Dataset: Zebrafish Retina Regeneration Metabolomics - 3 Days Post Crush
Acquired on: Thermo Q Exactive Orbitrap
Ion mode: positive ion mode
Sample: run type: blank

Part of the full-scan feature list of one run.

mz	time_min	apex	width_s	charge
102.034	9.26	3.6e4	7	-
168.010	9.26	2.7e4	21	-
334.303	9.26	2.4e4	8	-
480.913	9.28	4.2e4	13	-
233.931	9.28	3.8e4	20	-
503.929	9.28	3.8e4	21	-
354.897	9.28	3.1e4	12	-
122.547	9.28	3.0e4	6	-
343.007	9.28	3.0e4	7	-
480.799	9.28	2.9e4	9	-
444.834	9.28	2.6e4	10	-
351.895	9.28	2.6e4	39	-
530.832	9.28	2.5e4	20	-
186.149	9.28	2.5e4	8	-
462.902	9.29	5.1e4	20	-
126.983	9.29	4.5e4	25	-
85.964	9.29	3.5e4	18	-
614.842	9.29	3.0e4	14	-
112.979	9.29	2.8e4	18	-
88.024	9.31	5.4e4	21	-
288.871	9.31	4.8e4	54	-
325.926	9.31	4.3e4	29	-
492.844	9.31	2.8e4	14	-
186.044	9.33	5.5e4	27	-
359.902	9.33	3.9e4	19	-
646.779	9.33	2.9e4	12	-
99.044	9.33	2.8e4	69	-
400.932	9.33	2.5e4	7	-
393.291	9.35	3.3e4	20	-
184.003	9.35	3.2e4	59	-
372.823	9.35	2.6e4	9	-
360.362	9.38	3.0e4	7	-
162.058	9.38	3.0e4	13	-
460.817	9.42	3.0e4	10	-
167.079	9.42	3.0e4	4	-
288.253	9.42	2.9e4	22	-
286.898	9.43	5.0e4	38	-
189.148	9.43	3.2e4	92	-
151.131	9.43	2.8e4	8	-
131.070	9.43	2.6e4	25	-
250.201	9.45	3.0e4	10	-
228.196	9.45	2.6e4	9	-
157.170	9.45	2.6e4	12	-
306.881	9.47	5.4e4	57	-
624.236	9.47	2.5e4	36	-
123.044	9.47	2.5e4	18	-
340.863	9.49	2.6e4	8	-
110.060	9.49	2.5e4	10	-
177.127	9.49	2.4e4	12	-
97.040	9.50	2.8e4	28	-
179.143	9.50	2.4e4	10	-
114.094	9.52	4.2e4	12	-
134.081	9.52	3.2e4	101	-
360.362	9.52	2.6e4	27	-
242.284	9.52	2.6e4	7	-
299.895	9.54	3.9e4	64	-
420.319	9.54	2.8e4	14	-
80.050	9.54	2.1e4	10	-
332.331	9.55	3.2e4	8	-
109.065	9.55	2.9e4	20	-
378.840	9.55	2.9e4	23	-
424.846	9.55	2.6e4	6	-
188.128	9.55	2.6e4	9	-
428.835	9.55	2.5e4	10	-
179.064	9.55	2.4e4	7	-
269.175	9.57	3.3e4	94	-
160.987	9.57	2.3e4	9	-
158.964	9.59	5.2e4	10	-
367.882	9.59	2.7e4	18	-
169.159	9.59	2.4e4	19	-
186.149	9.59	2.3e4	8	-
223.988	9.61	4.4e4	86	-
172.106	9.61	3.0e4	27	-
317.906	9.64	2.9e4	12	-
402.835	9.64	2.6e4	17	-
193.107	9.66	2.3e4	17	-
148.112	9.69	3.1e4	28	-
190.979	9.69	2.4e4	7	-
400.875	9.69	2.2e4	6	-
212.100	9.71	3.2e4	313	-
228.196	9.71	2.2e4	16	-
141.127	9.73	3.2e4	29	-
200.974	9.75	2.7e4	5	-
160.987	9.75	2.1e4	7	-
143.154	9.76	2.3e4	30	-
251.164	9.76	2.3e4	6	-
152.016	9.80	3.1e4	25	-
393.291	9.80	2.6e4	14	-
399.250	9.80	2.4e4	4	-
229.143	9.80	2.1e4	7	-
244.911	9.83	4.6e4	105	-
180.990	9.85	2.5e4	30	-
285.298	9.85	2.4e4	10	-
290.886	9.85	2.4e4	10	-
142.086	9.85	2.3e4	9	-
251.200	9.85	2.0e4	8	-
245.945	9.87	4.7e4	96	-
151.950	9.89	3.5e4	93	-
172.133	9.89	2.5e4	49	-
115.088	9.89	2.5e4	17	-
199.101	9.89	2.2e4	6	-
122.060	9.90	2.9e4	53	-
192.138	9.90	2.8e4	47	-
109.065	9.90	2.7e4	10	-
162.112	9.92	3.0e4	9	-
306.272	9.92	2.2e4	7	-
200.974	9.94	3.6e4	17	-
283.908	9.94	2.3e4	6	-
613.159	9.96	2.5e4	10	-
151.131	9.96	2.4e4	14	-
147.162	9.97	3.2e4	19	-
221.938	9.99	3.4e4	107	-
172.097	9.99	2.8e4	65	-
378.840	10.01	3.0e4	12	-
123.044	10.01	2.7e4	28	-
190.979	10.01	2.6e4	5	-
128.071	10.03	4.1e4	12	-
253.216	10.03	2.6e4	34	-
424.846	10.04	2.8e4	29	-
434.852	10.04	2.8e4	75	-
240.092	10.04	2.5e4	17	-
102.055	10.04	2.0e4	6	-
372.831	10.04	1.9e4	6	-
142.086	10.08	2.8e4	8	-
309.203	10.08	2.7e4	28	-
463.145	10.08	2.6e4	41	-
177.127	10.08	2.4e4	28	-
153.949	10.08	2.0e4	8	-
217.113	10.10	3.4e4	76	-
393.291	10.10	2.8e4	43	-
416.847	10.10	2.4e4	12	-
242.284	10.10	2.3e4	16	-
214.002	10.11	3.2e4	89	-
186.149	10.11	2.7e4	28	-
145.985	10.11	2.4e4	27	-
109.076	10.11	2.1e4	24	-
362.875	10.13	4.0e4	91	-
271.227	10.13	2.5e4	60	-
261.037	10.15	2.1e4	9	-
332.331	10.17	2.4e4	25	-
75.100	10.17	2.3e4	5	-
186.981	10.18	2.6e4	27	-
308.279	10.18	2.3e4	12	-
340.865	10.20	3.2e4	87	-
85.065	10.20	2.4e4	16	-
110.060	10.22	2.7e4	41	-
108.045	10.22	2.6e4	6	-
130.050	10.22	2.3e4	9	-
251.200	10.22	2.2e4	6	-
210.906	10.24	4.1e4	107	-
236.172	10.24	3.5e4	328	-
305.251	10.24	2.7e4	15	-
187.096	10.24	2.6e4	13	-
159.157	10.24	2.5e4	7	-
193.107	10.24	2.1e4	6	-
128.070	10.25	3.3e4	12	-
159.102	10.25	2.7e4	25	-
115.089	10.25	2.6e4	24	-
101.079	10.25	2.4e4	13	-
262.907	10.27	2.4e4	5	-
476.198	10.27	2.3e4	6	-
399.250	10.29	2.5e4	4	-
272.906	10.31	4.5e4	102	-
251.164	10.31	3.0e4	8	-
116.053	10.31	2.0e4	7	-
272.878	10.32	2.8e4	26	-
125.032	10.32	2.3e4	9	-
293.196	10.32	2.0e4	12	-
217.159	10.37	2.3e4	30	-
187.133	10.39	3.7e4	524	-
330.932	10.39	3.5e4	86	-
157.061	10.39	3.0e4	83	-
193.107	10.39	2.4e4	8	-
227.127	10.39	2.0e4	10	-
128.951	10.41	4.5e4	106	-
128.070	10.41	3.7e4	25	-
424.845	10.41	2.7e4	10	-
142.086	10.41	1.8e4	10	-
406.949	10.43	4.4e4	102	-
148.097	10.43	2.6e4	29	-
522.838	10.43	2.6e4	10	-
85.065	10.43	2.5e4	35	-
179.064	10.43	2.5e4	15	-
201.123	10.43	2.2e4	16	-
178.058	10.43	2.0e4	12	-
130.967	10.44	4.6e4	104	-
193.930	10.44	3.6e4	91	-
136.062	10.44	3.3e4	5	-
156.063	10.46	4.0e4	122	-
302.889	10.46	2.1e4	13	-
99.056	10.48	3.4e4	196	-
108.045	10.48	2.5e4	38	-
186.149	10.48	2.4e4	7	-
179.143	10.48	2.4e4	10	-
114.111	10.48	2.1e4	6	-
154.942	10.48	2.0e4	13	-
206.055	10.50	4.0e4	115	-
251.164	10.50	2.8e4	32	-
252.188	10.51	2.3e4	15	-
162.128	10.51	2.1e4	7	-
